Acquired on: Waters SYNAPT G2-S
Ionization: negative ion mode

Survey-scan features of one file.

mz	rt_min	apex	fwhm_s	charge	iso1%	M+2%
186.931	0.27	4.3e2	6	-	-	-
158.978	0.54	2.3e3	4	-	-	-
114.989	0.54	1.1e3	4	-	-	-
164.935	0.54	6.6e2	4	-	-	-
320.886	0.54	5.3e2	6	-	-	-
190.929	0.54	4.7e2	10	-	-	-
194.906	0.54	3.6e2	12	-	-	-
308.887	0.54	3.5e2	4	-	-	-
304.913	0.56	3.6e3	4	-	-	-
146.961	0.56	1.0e3	6	-	-	-
310.870	0.56	8.6e2	6	-	-	-
248.960	0.59	4.6e3	6	-	-	-
316.947	0.59	3.1e3	6	-	-	-
112.985	0.59	3.0e3	4	-	-	-
180.973	0.59	1.6e3	5	-	-	-
242.943	0.59	1.5e3	6	-	-	-
310.931	0.59	1.1e3	5	-	-	-
378.917	0.59	1.1e3	4	-	-	-
326.902	0.59	4.0e2	6	-	-	-
254.917	0.60	1.8e3	7	-	-	-
186.929	0.60	1.6e3	5	-	-	-
289.884	0.64	3.9e2	4	-	-	-
164.928	0.71	7.7e2	5	-	-	-
184.876	0.71	4.5e2	4	-	-	-
207.931	0.80	3.9e2	7	-	-	-
248.899	0.87	5.4e2	18	-	-	-
240.909	0.87	3.3e2	8	-	-	-
195.913	1.44	4.5e2	29	-	-	-
164.928	1.50	3.5e2	12	-	-	-
295.126	1.77	3.3e2	8	-	-	-
258.991	1.79	9.0e2	23	-	-	-
295.129	1.80	5.6e2	10	1	20	-
204.124	1.82	5.7e2	8	-	-	-
280.974	1.87	3.5e2	13	-	-	-
311.043	1.95	1.3e3	4	-	-	-
121.030	1.95	3.9e2	18	-	-	-
200.986	1.97	6.6e2	21	-	-	-
232.976	1.97	5.6e2	9	-	-	-
310.931	1.97	3.3e2	10	-	-	-
180.973	1.97	3.3e2	27	-	-	-
273.034	1.99	3.8e2	4	-	-	-
172.098	2.07	3.6e2	5	-	-	-
283.263	2.43	3.6e2	35	-	-	-
195.914	2.48	3.8e2	10	-	-	-
186.113	2.50	9.8e2	9	-	-	-
146.961	2.67	8.4e2	171	-	-	-
255.233	2.67	3.4e2	20	-	-	-
248.960	2.68	3.5e2	24	-	-	-
151.923	2.72	3.5e2	4	-	-	-
541.025	2.74	4.3e2	15	-	-	-
173.082	2.75	7.4e2	6	-	-	-
180.973	2.75	3.8e2	20	-	-	-
101.941	2.78	4.5e2	20	-	-	-
199.997	2.78	4.1e2	58	-	-	-
304.913	2.82	8.5e2	47	-	-	-
206.971	2.87	4.1e2	10	-	-	-
207.931	2.96	4.2e2	25	-	-	-
242.943	3.25	6.8e2	100	-	-	-
243.880	3.27	3.9e2	5	-	-	-
213.964	3.30	3.6e2	6	-	-	-
199.996	3.51	3.5e2	10	-	-	-
175.960	3.58	3.3e2	9	-	-	-
199.996	3.88	4.3e2	9	-	-	-
130.966	3.96	1.9e3	273	-	-	-
187.097	4.06	4.3e3	5	1	13	-
209.079	4.06	1.6e3	5	-	-	-
125.097	4.06	7.4e2	5	-	-	-
271.050	4.06	3.5e2	7	-	-	-
283.264	4.15	4.9e2	13	-	-	-
239.903	4.43	9.2e2	70	-	-	-
283.263	4.51	4.2e2	12	-	-	-
101.941	4.64	4.4e2	8	-	-	-
235.926	4.66	7.4e2	49	-	-	-
164.927	4.88	3.8e2	26	-	-	-
172.098	5.19	3.6e2	18	-	-	-
194.906	5.21	3.6e2	7	-	-	-
180.973	5.28	4.1e2	7	-	-	-
194.906	5.38	4.0e2	6	-	-	-
255.232	5.50	4.0e2	7	-	-	-
207.931	5.52	4.4e2	8	-	-	-
195.913	5.54	3.6e2	11	-	-	-
240.907	5.61	3.6e2	20	-	-	-
283.263	5.63	4.6e2	37	-	-	-
146.938	5.71	3.3e2	15	-	-	-
112.986	5.74	8.9e2	228	-	-	-
200.986	5.76	4.3e2	24	-	-	-
116.929	5.89	7.7e2	46	-	-	-
199.997	5.91	7.1e2	24	2	25	-
425.110	5.91	3.3e2	7	-	-	-
411.976	5.96	5.7e2	11	-	-	-
178.051	5.98	3.8e2	20	-	-	-
258.991	5.99	9.4e2	26	1	14	-
187.097	6.07	6.7e2	15	-	-	-
435.165	6.09	2.3e3	5	-	-	-
434.787	6.09	1.4e3	7	-	-	-
435.006	6.11	2.7e3	4	-	-	-
434.767	6.11	1.8e3	6	-	-	-
437.550	6.11	1.6e3	8	-	-	-
437.895	6.11	1.6e3	12	-	-	-
685.063	6.11	1.6e3	4	-	-	-
434.891	6.11	1.4e3	6	-	-	-
434.667	6.11	1.2e3	5	-	-	-
685.010	6.11	1.0e3	4	-	-	-
908.625	6.11	7.1e2	7	3	141	-
438.972	6.12	5.5e3	6	-	-	-
438.787	6.12	4.6e3	6	3	65	-
438.706	6.12	4.1e3	7	-	-	-
438.687	6.12	3.1e3	7	-	-	-
690.014	6.12	2.7e3	5	-	-	-
438.651	6.12	2.6e3	7	-	-	-
438.909	6.12	2.4e3	7	3	87	-
439.033	6.12	2.3e3	12	2	76	-
438.861	6.12	2.3e3	6	-	-	-
438.589	6.12	2.1e3	6	-	-	-
438.569	6.12	2.0e3	9	-	-	-
438.512	6.12	2.0e3	6	-	-	-
439.400	6.12	1.9e3	11	-	-	-
909.785	6.12	1.9e3	11	-	-	-
434.746	6.12	1.8e3	8	3	95	-
434.994	6.12	1.7e3	6	-	-	-
684.659	6.12	1.6e3	11	-	-	-
910.627	6.12	1.5e3	6	-	-	-
684.453	6.12	1.5e3	5	-	-	-
437.598	6.12	1.4e3	8	-	-	-
689.723	6.12	1.4e3	7	3	189	-
690.170	6.12	1.4e3	9	-	-	-
441.205	6.12	1.3e3	8	-	-	-
440.016	6.12	1.3e3	8	2	75	-
440.406	6.12	1.2e3	10	3	99	-
689.808	6.12	1.2e3	11	-	-	-
684.477	6.12	1.2e3	4	2	80	-
688.729	6.12	1.2e3	7	-	-	-
688.463	6.12	1.0e3	8	3	119	-
909.849	6.12	9.6e2	12	3	141	-
688.416	6.12	9.0e2	6	3	114	-
908.786	6.12	8.8e2	11	-	-	-
688.323	6.12	8.8e2	6	3	99	-
441.128	6.12	8.8e2	12	3	121	-
440.538	6.12	7.5e2	10	-	-	-
435.559	6.12	7.0e2	5	-	-	-
438.897	6.14	4.5e3	7	3	56	-
438.794	6.14	3.9e3	7	3	76	-
438.746	6.14	3.4e3	8	3	86	-
438.676	6.14	3.4e3	7	-	-	-
438.873	6.14	3.1e3	6	2	39	-
438.821	6.14	2.7e3	8	3	100	-
439.170	6.14	2.7e3	9	3	73	-
909.507	6.14	2.7e3	6	-	-	-
438.761	6.14	2.4e3	6	-	-	-
438.026	6.14	2.4e3	6	2	51	-
689.903	6.14	2.3e3	9	3	81	-
437.905	6.14	2.2e3	6	3	50	-
438.639	6.14	2.1e3	7	-	-	-
909.728	6.14	2.0e3	5	3	129	-
690.123	6.14	1.9e3	4	3	137	-
689.779	6.14	1.8e3	7	2	91	-
689.870	6.14	1.8e3	7	2	106	-
437.780	6.14	1.7e3	10	3	127	-
438.424	6.14	1.7e3	4	-	-	-
909.915	6.14	1.7e3	7	3	137	-
437.835	6.14	1.6e3	10	-	-	-
909.865	6.14	1.6e3	7	3	83	-
690.097	6.14	1.6e3	9	-	-	-
440.304	6.14	1.5e3	11	2	54	-
437.746	6.14	1.4e3	8	3	103	-
440.243	6.14	1.4e3	11	2	84	-
440.710	6.14	1.4e3	7	-	-	-
909.045	6.14	1.4e3	7	3	128	-
910.542	6.14	1.3e3	10	-	-	-
688.623	6.14	1.3e3	8	-	-	-
441.009	6.14	1.3e3	6	-	-	-
688.532	6.14	1.3e3	8	-	-	-
441.222	6.14	1.2e3	5	-	-	-
440.495	6.14	1.2e3	10	-	-	-
688.763	6.14	1.2e3	4	3	105	-
688.713	6.14	1.2e3	9	-	-	-
437.973	6.14	1.2e3	12	-	-	-
908.942	6.14	1.2e3	5	3	138	-
689.554	6.14	1.1e3	6	-	-	-
909.698	6.14	1.0e3	4	2	81	-
910.694	6.14	9.8e2	7	-	-	-
442.037	6.14	9.6e2	4	-	-	-
689.351	6.14	9.4e2	9	3	111	-
911.333	6.14	9.1e2	7	-	-	-
440.936	6.14	8.9e2	8	-	-	-
439.741	6.14	8.3e2	7	-	-	-
444.226	6.14	7.9e2	4	-	-	-
910.668	6.14	7.6e2	6	-	-	-
437.183	6.14	7.5e2	4	-	-	-
689.320	6.14	7.0e2	11	-	-	-
438.846	6.16	4.2e3	6	2	59	-
438.980	6.16	3.3e3	7	3	65	-
439.028	6.16	3.2e3	8	-	-	-
438.729	6.16	3.0e3	10	2	85	-
438.612	6.16	2.9e3	7	3	111	-
438.935	6.16	2.8e3	11	3	76	-
909.444	6.16	2.7e3	5	1	44	-
437.849	6.16	2.4e3	8	2	67	-
438.159	6.16	2.2e3	9	3	86	-
909.816	6.16	2.1e3	9	-	-	-
439.299	6.16	2.1e3	6	3	52	-
437.911	6.16	2.0e3	14	-	-	-
438.007	6.16	1.9e3	11	-	-	-
909.565	6.16	1.8e3	7	3	108	-
437.955	6.16	1.7e3	10	-	-	-
438.457	6.16	1.7e3	8	-	-	-
689.982	6.16	1.7e3	5	-	-	-
690.816	6.16	1.7e3	4	-	-	-
438.197	6.16	1.6e3	7	3	111	-
909.751	6.16	1.6e3	8	2	146	-
437.824	6.16	1.6e3	6	-	-	-
438.298	6.16	1.6e3	7	-	-	-
438.477	6.16	1.5e3	5	-	-	-
437.714	6.16	1.4e3	8	3	108	-
690.557	6.16	1.4e3	10	-	-	-
438.371	6.16	1.4e3	11	-	-	-
689.614	6.16	1.3e3	6	3	87	-
690.265	6.16	1.3e3	6	-	-	-
689.970	6.16	1.3e3	7	-	-	-
909.330	6.16	1.3e3	4	2	74	-
438.390	6.16	1.3e3	12	-	-	-
690.541	6.16	1.3e3	9	-	-	-
908.859	6.16	1.2e3	6	-	-	-
440.914	6.16	1.2e3	4	-	-	-
441.934	6.16	1.1e3	10	-	-	-
690.185	6.16	1.1e3	11	-	-	-
441.632	6.16	1.1e3	8	-	-	-
434.603	6.16	1.1e3	6	-	-	-
909.021	6.16	1.1e3	5	2	97	-
689.163	6.16	9.8e2	6	3	135	-
690.696	6.16	9.4e2	9	-	-	-
441.912	6.16	8.4e2	10	-	-	-
689.373	6.16	8.4e2	9	3	202	-
441.546	6.16	8.3e2	11	-	-	-
912.080	6.16	7.3e2	9	-	-	-
439.112	6.18	4.5e3	7	-	-	-
438.926	6.18	3.3e3	9	-	-	-
438.773	6.18	2.9e3	10	-	-	-
439.017	6.18	2.9e3	10	2	39	-
438.711	6.18	2.7e3	11	2	88	-
437.993	6.18	2.5e3	10	2	74	-
437.705	6.18	1.8e3	10	-	-	-
440.260	6.18	1.8e3	6	3	47	-
437.795	6.18	1.7e3	10	3	79	-
910.150	6.18	1.7e3	14	-	-	-
909.091	6.18	1.7e3	8	-	-	-
438.226	6.18	1.6e3	7	3	89	-
440.823	6.18	1.6e3	9	-	-	-
909.291	6.18	1.4e3	6	3	100	-
437.762	6.18	1.4e3	11	3	130	-
440.465	6.18	1.4e3	7	-	-	-
440.977	6.18	1.3e3	5	-	-	-
909.161	6.18	1.3e3	6	-	-	-
440.429	6.18	1.2e3	8	3	91	-
439.449	6.18	1.1e3	7	3	86	-
437.877	6.18	1.1e3	11	3	91	-
689.750	6.18	1.1e3	7	3	163	-
441.389	6.18	9.4e2	5	3	102	-
910.430	6.18	9.4e2	10	-	-	-
690.958	6.18	9.2e2	10	-	-	-
441.357	6.18	8.7e2	7	-	-	-
440.875	6.18	8.7e2	8	-	-	-
688.699	6.18	8.1e2	8	-	-	-
438.188	6.18	7.5e2	8	-	-	-
911.520	6.18	6.8e2	13	-	-	-
445.265	6.18	6.7e2	8	-	-	-
439.093	6.19	2.8e3	6	2	40	-
439.200	6.19	2.5e3	6	-	-	-
438.719	6.19	2.5e3	7	-	-	-
439.292	6.19	2.1e3	5	3	51	-
440.165	6.19	1.5e3	10	-	-	-
439.386	6.19	1.4e3	6	-	-	-
440.293	6.19	1.3e3	10	-	-	-
690.724	6.19	1.3e3	5	-	-	-
689.916	6.19	1.2e3	7	-	-	-
440.412	6.19	1.1e3	10	-	-	-
437.811	6.19	1.1e3	13	-	-	-
691.011	6.19	8.9e2	7	-	-	-
440.320	6.19	8.5e2	9	-	-	-
439.139	6.21	3.6e3	10	-	-	-
439.179	6.21	2.1e3	10	-	-	-
439.366	6.21	2.0e3	11	-	-	-
440.209	6.21	1.7e3	11	3	58	-
910.123	6.21	1.5e3	9	-	-	-
909.684	6.21	1.4e3	7	-	-	-
690.637	6.21	1.4e3	7	-	-	-
690.430	6.21	1.3e3	5	-	-	-
909.002	6.21	1.2e3	7	-	-	-
441.088	6.21	9.6e2	12	3	117	-
441.646	6.21	8.4e2	12	-	-	-
439.333	6.23	1.8e3	5	-	-	-
439.437	6.23	1.4e3	12	1	48	-
439.471	6.23	1.3e3	7	-	-	-
441.599	6.23	1.1e3	8	-	-	-
440.854	6.23	1.0e3	13	-	-	-
441.025	6.23	7.8e2	8	-	-	-
440.789	6.26	7.0e2	7	-	-	-
450.427	6.27	1.3e3	7	-	-	-
450.350	6.27	1.3e3	3	3	111	-
441.676	6.27	6.5e2	6	-	-	-
450.206	6.27	6.1e2	7	-	-	-
451.168	6.27	5.1e2	8	-	-	-
450.484	6.29	1.5e3	6	-	-	-
450.262	6.29	1.4e3	5	3	70	-
450.235	6.29	1.2e3	7	-	-	-
450.543	6.29	9.9e2	5	3	57	-
451.976	6.29	9.1e2	4	-	-	-
450.625	6.29	7.7e2	13	-	-	-
450.714	6.29	6.9e2	5	-	-	-
450.767	6.29	6.8e2	6	-	-	-
450.317	6.29	6.5e2	5	2	85	-
440.419	6.29	6.3e2	7	-	-	-
706.297	6.29	4.2e2	7	-	-	-
450.563	6.31	1.9e3	5	-	-	-
450.456	6.31	1.4e3	7	-	-	-
450.396	6.31	9.1e2	8	-	-	-
450.614	6.31	9.0e2	4	-	-	-
451.950	6.31	8.0e2	5	-	-	-
705.774	6.31	7.0e2	4	-	-	-
450.904	6.31	6.5e2	5	-	-	-
450.196	6.31	6.4e2	7	-	-	-
451.882	6.31	5.8e2	8	-	-	-
450.133	6.31	5.5e2	8	-	-	-
441.658	6.31	3.4e2	5	-	-	-
450.442	6.32	1.2e3	8	-	-	-
450.361	6.32	1.1e3	7	-	-	-
450.676	6.32	9.1e2	11	-	-	-
451.648	6.32	6.2e2	5	-	-	-
451.925	6.32	5.1e2	4	-	-	-
442.002	6.32	4.9e2	11	-	-	-
690.215	6.32	4.0e2	8	-	-	-
451.690	6.34	6.1e2	5	-	-	-
452.752	6.34	4.4e2	9	-	-	-
438.902	6.36	3.8e2	13	-	-	-
235.926	6.39	3.4e2	25	-	-	-
439.074	6.41	3.4e2	9	-	-	-
439.215	6.47	3.7e2	8	-	-	-
441.603	6.47	3.3e2	7	-	-	-
438.953	6.49	4.2e2	8	-	-	-
439.357	6.49	3.7e2	12	-	-	-
145.931	6.54	6.1e2	35	-	-	-
215.128	6.58	2.5e3	4	-	-	-
438.991	6.58	3.8e2	11	-	-	-
130.966	6.62	1.4e3	88	-	-	-
438.594	6.62	3.9e2	14	-	-	-
242.943	6.66	4.4e2	50	-	-	-
438.731	6.66	3.9e2	17	-	-	-
316.120	6.66	3.3e2	24	-	-	-
200.987	6.67	4.6e2	10	-	-	-
453.140	6.67	4.6e2	12	-	-	-
283.263	6.67	4.2e2	65	-	-	-
439.115	6.69	3.5e2	9	-	-	-
417.211	6.71	3.9e2	4	-	-	-
304.913	6.72	5.5e2	47	-	-	-
439.215	6.72	3.5e2	12	-	-	-
249.084	6.74	4.4e2	3	-	-	-
499.717	6.84	6.4e2	42	-	-	-
438.906	6.84	3.6e2	11	-	-	-
215.991	6.86	5.8e2	6	-	-	-
954.432	6.86	5.7e2	16	-	-	-
955.447	6.87	2.9e3	7	1	56	22
500.223	6.87	1.9e3	7	2	47	-
411.976	6.87	9.8e2	95	-	-	-
953.430	6.87	9.6e2	62	1	48	-
977.434	6.87	4.4e2	10	-	-	-
179.072	6.89	6.5e2	3	-	-	-
146.961	6.91	8.3e2	70	-	-	-
438.951	6.91	3.6e2	17	-	-	-
229.144	6.93	7.5e2	5	-	-	-
956.463	6.93	5.1e2	5	-	-	-
164.927	6.93	3.6e2	18	-	-	-
258.991	6.94	8.4e2	65	-	-	-
422.983	6.94	6.6e2	14	-	-	-
301.165	7.02	3.4e2	10	-	-	-
953.440	7.06	7.2e2	13	-	-	-
215.166	7.06	5.8e2	3	-	-	-
344.150	7.06	4.5e2	12	-	-	-
196.984	7.06	3.3e2	16	-	-	-
344.152	7.22	9.9e2	55	-	-	-
243.160	7.24	1.3e3	4	-	-	-
481.172	7.24	6.7e2	8	1	31	-
187.098	7.27	3.6e2	18	-	-	-
200.996	7.29	4.1e2	28	-	-	-
309.100	7.31	2.5e3	12	1	14	-
207.994	7.37	4.4e2	24	-	-	-
146.962	7.41	6.0e2	7	-	-	-
193.087	7.42	2.9e3	6	1	10	-
499.172	7.42	4.1e2	47	-	-	-
249.086	7.46	3.3e2	9	-	-	-
214.051	7.51	6.8e2	4	-	-	-
200.994	7.55	4.8e2	25	-	-	-
954.435	7.55	4.2e2	16	-	-	-
207.994	7.57	5.7e2	31	-	-	-
315.253	7.62	8.5e2	5	-	-	-
200.498	7.69	8.3e2	41	-	-	-
321.042	7.69	6.1e2	60	-	-	-
397.107	7.72	9.2e2	4	-	-	-
499.215	7.72	8.9e2	46	-	-	-
791.384	7.72	3.7e2	9	-	-	-
955.452	7.75	3.3e2	21	-	-	-
